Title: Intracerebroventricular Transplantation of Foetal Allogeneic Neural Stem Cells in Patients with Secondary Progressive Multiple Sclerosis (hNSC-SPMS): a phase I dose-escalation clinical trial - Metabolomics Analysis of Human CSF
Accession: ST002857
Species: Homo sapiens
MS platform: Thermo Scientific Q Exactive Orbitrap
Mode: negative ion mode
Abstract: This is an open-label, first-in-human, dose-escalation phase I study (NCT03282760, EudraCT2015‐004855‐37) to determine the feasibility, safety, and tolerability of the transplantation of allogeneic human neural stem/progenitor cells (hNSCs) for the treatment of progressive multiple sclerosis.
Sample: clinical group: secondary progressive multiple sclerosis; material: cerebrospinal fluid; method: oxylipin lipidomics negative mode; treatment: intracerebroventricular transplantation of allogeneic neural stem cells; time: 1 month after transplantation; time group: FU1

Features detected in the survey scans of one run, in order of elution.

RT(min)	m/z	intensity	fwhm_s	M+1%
5.74	670.121	6.6e4	2	-
5.74	449.312	2.3e4	3	-
5.75	641.014	4.5e4	7	-
5.75	216.124	2.3e4	4	-
5.75	491.359	2.0e4	3	-
5.76	598.080	5.7e4	2	-
5.76	477.343	5.0e4	3	-
5.76	715.182	4.1e4	2	57
5.77	701.166	2.2e5	3	59
5.77	304.964	1.4e5	2	-
5.77	423.009	1.4e5	3	31
5.77	519.835	1.4e5	2	51
5.77	539.093	1.2e5	3	32
5.77	589.070	1.2e5	1	39
5.77	710.166	1.1e5	3	54
5.77	465.056	9.4e4	2	42
5.77	771.116	9.3e4	2	62
5.77	703.142	7.6e4	2	55
5.77	389.058	3.9e4	3	-
5.77	739.192	3.3e4	3	-
5.77	393.017	3.2e4	2	-
5.77	696.146	2.4e5	3	-
5.77	733.065	2.2e5	6	-
5.77	522.325	2.0e5	2	48
5.77	697.147	1.9e5	3	69
5.77	347.011	1.6e5	2	19
5.77	695.166	1.6e5	3	-
5.77	681.151	8.2e4	2	-
5.77	571.112	8.1e4	2	-
5.77	682.150	6.7e4	3	52
5.77	725.177	4.6e4	2	-
5.77	414.998	4.1e4	3	-
5.77	274.972	3.8e4	2	-
5.77	714.163	3.5e4	2	-
5.77	612.710	2.9e4	2	-
5.77	350.969	2.8e4	1	-
5.78	165.261	2.7e5	3	-
5.78	164.821	1.4e5	2	-
5.78	519.855	7.7e4	2	-
5.78	463.095	6.7e4	2	-
5.78	573.110	4.6e4	3	-
5.78	520.852	4.3e4	2	-
5.78	415.092	4.0e4	2	-
5.78	211.108	2.4e4	4	-
5.78	465.093	2.3e4	1	-
5.78	719.150	2.5e5	3	-
5.78	721.147	2.3e5	2	59
5.78	240.064	2.2e5	3	-
5.78	720.149	2.0e5	3	-
5.78	313.657	6.8e4	3	-
5.78	150.988	4.6e4	4	-
5.78	735.063	4.5e4	5	52
5.78	773.204	4.4e4	3	-
5.78	747.169	3.7e4	2	-
5.78	169.034	3.7e4	4	-
5.78	343.053	2.7e4	2	-
5.79	641.107	3.2e5	5	48
5.79	224.031	2.4e5	4	-
5.79	164.818	2.3e5	2	-
5.79	210.066	8.5e4	5	-
5.79	700.150	6.3e4	3	-
5.79	211.046	5.2e4	4	-
5.79	755.132	4.9e4	2	-
5.79	746.169	4.7e4	2	-
5.79	136.047	3.3e4	4	-
5.79	299.051	2.3e4	3	-
5.79	734.096	1.8e5	2	67
5.79	756.114	1.3e5	2	-
5.79	639.128	8.0e4	3	-
5.79	167.019	8.0e4	4	-
5.79	774.205	5.5e4	2	59
5.79	593.479	3.1e4	5	-
5.79	179.019	2.6e4	2	-
5.80	490.996	1.8e5	4	39
5.80	758.114	5.8e4	2	-
5.80	741.117	4.6e4	2	-
5.80	761.131	4.3e4	1	-
5.80	742.117	3.6e4	1	-
5.80	323.220	3.5e4	1	-
5.80	595.494	3.0e4	3	-
5.81	613.542	1.1e5	1	-
5.81	357.014	1.1e5	3	32
5.81	283.264	9.2e4	3	-
5.81	403.306	7.7e4	2	-
5.81	281.249	5.3e4	1	-
5.81	447.064	1.1e5	4	48
5.82	667.142	1.6e5	4	55
5.82	685.152	1.5e5	2	52
5.82	722.128	4.9e4	2	-
5.82	723.125	4.4e4	3	-
5.82	721.127	4.1e4	2	-
5.82	171.076	2.4e4	4	-
5.82	731.121	5.3e4	1	55
5.82	227.022	4.0e4	7	-
5.82	565.109	2.6e4	4	-
5.83	715.126	1.6e5	3	65
5.83	797.127	1.6e5	2	53
5.83	795.167	1.4e5	2	46
5.83	793.169	1.3e5	2	80
5.83	222.679	9.1e4	3	-
5.83	238.672	7.6e4	4	-
5.83	206.996	3.7e4	6	-
5.83	159.040	3.4e4	6	-
5.83	625.149	2.0e5	2	65
5.83	579.070	2.0e5	3	53
5.83	761.150	1.4e5	2	60
5.83	655.067	1.1e5	2	53
5.83	581.105	6.7e4	1	52
5.83	283.086	5.4e4	7	-
5.83	565.016	4.8e4	4	-
5.83	463.059	4.1e4	1	-
5.84	223.375	7.9e4	4	-
5.84	239.445	6.6e4	5	-
5.85	657.159	2.1e5	17	42
5.85	222.683	5.0e4	7	-
5.85	734.065	9.3e4	2	-
5.85	238.677	4.1e4	6	-
5.85	713.055	3.6e4	3	-
5.86	653.087	2.5e5	5	-
5.86	654.087	1.8e5	5	-
5.86	609.153	3.1e4	1	-
5.86	168.102	2.5e4	3	-
5.86	656.088	4.8e4	5	-
5.87	659.157	3.4e4	18	-
5.87	193.109	2.2e4	4	-
5.88	117.027	2.2e4	4	-
5.88	249.124	2.1e4	2	-
5.88	779.116	1.9e5	2	73
5.88	283.264	1.2e5	4	-
5.88	655.087	1.1e5	5	-
5.88	225.078	2.1e4	2	-
5.89	773.206	4.8e4	4	-
5.89	167.045	3.2e4	5	-
5.89	162.055	2.3e4	6	-
5.89	173.035	2.3e4	3	-
5.89	203.057	2.3e4	2	-
5.89	240.064	8.7e4	7	-
5.89	752.194	8.1e4	2	57
5.89	774.207	4.0e4	3	-
5.89	766.209	3.6e4	2	-
5.90	567.088	2.5e5	3	41
5.90	719.150	1.7e5	4	59
5.90	749.134	1.2e5	5	26
5.90	224.031	1.1e5	2	-
5.90	767.208	4.0e4	2	-
5.90	129.032	3.7e4	6	-
5.90	130.016	2.3e4	3	-
5.90	492.091	2.3e4	1	-
5.90	243.089	2.3e4	4	-
5.90	748.167	2.1e4	2	-
5.90	240.089	2.0e4	4	-
5.90	563.129	6.3e4	2	54
5.90	769.190	2.4e4	2	-
5.90	257.104	2.1e4	3	-
5.92	667.142	8.4e4	3	-
5.92	727.110	3.9e4	3	-
5.92	669.145	3.0e4	2	-
5.93	449.313	3.9e4	4	-
5.93	359.084	2.0e4	3	-
5.94	191.057	2.3e4	5	-
5.95	141.030	2.3e4	7	-
5.95	208.097	2.0e4	4	-
5.96	767.532	3.1e4	2	-
5.96	267.135	2.2e4	3	-
5.96	161.059	2.1e4	3	-
5.96	226.119	2.1e4	7	-
5.96	229.073	2.0e4	5	-
5.97	154.027	2.0e4	6	-
5.97	491.359	5.9e4	5	-
5.97	272.150	2.2e4	4	-
5.98	781.548	4.7e4	2	-
5.98	159.040	2.3e4	4	-
5.99	795.564	4.8e4	3	-
5.99	769.548	3.8e4	2	-
5.99	497.093	3.2e4	26	-
5.99	214.062	2.4e4	5	-
5.99	184.087	2.1e4	2	-
6.00	214.108	2.0e4	3	-
6.00	248.104	2.1e4	8	-
6.00	117.008	2.0e4	7	-
6.01	143.048	2.2e4	4	-
6.01	220.072	2.1e4	3	-
6.01	141.055	2.1e4	2	-
6.02	159.019	2.3e4	10	-
6.03	202.108	2.5e4	5	-
6.03	257.104	2.3e4	3	-
6.03	153.029	2.2e4	4	-
6.03	185.071	2.1e4	2	-
6.03	215.057	2.1e4	6	-
6.04	226.119	2.2e4	2	-
6.04	233.129	2.1e4	6	-
6.04	511.234	2.1e4	4	-
6.04	142.015	2.0e4	2	-
6.04	165.261	2.5e4	5	-
6.04	223.376	2.5e4	5	-
6.04	239.445	2.1e4	4	-
6.07	278.151	2.2e4	7	-
6.07	267.135	2.1e4	4	-
6.08	227.103	2.7e4	46	-
6.08	172.038	2.3e4	4	-
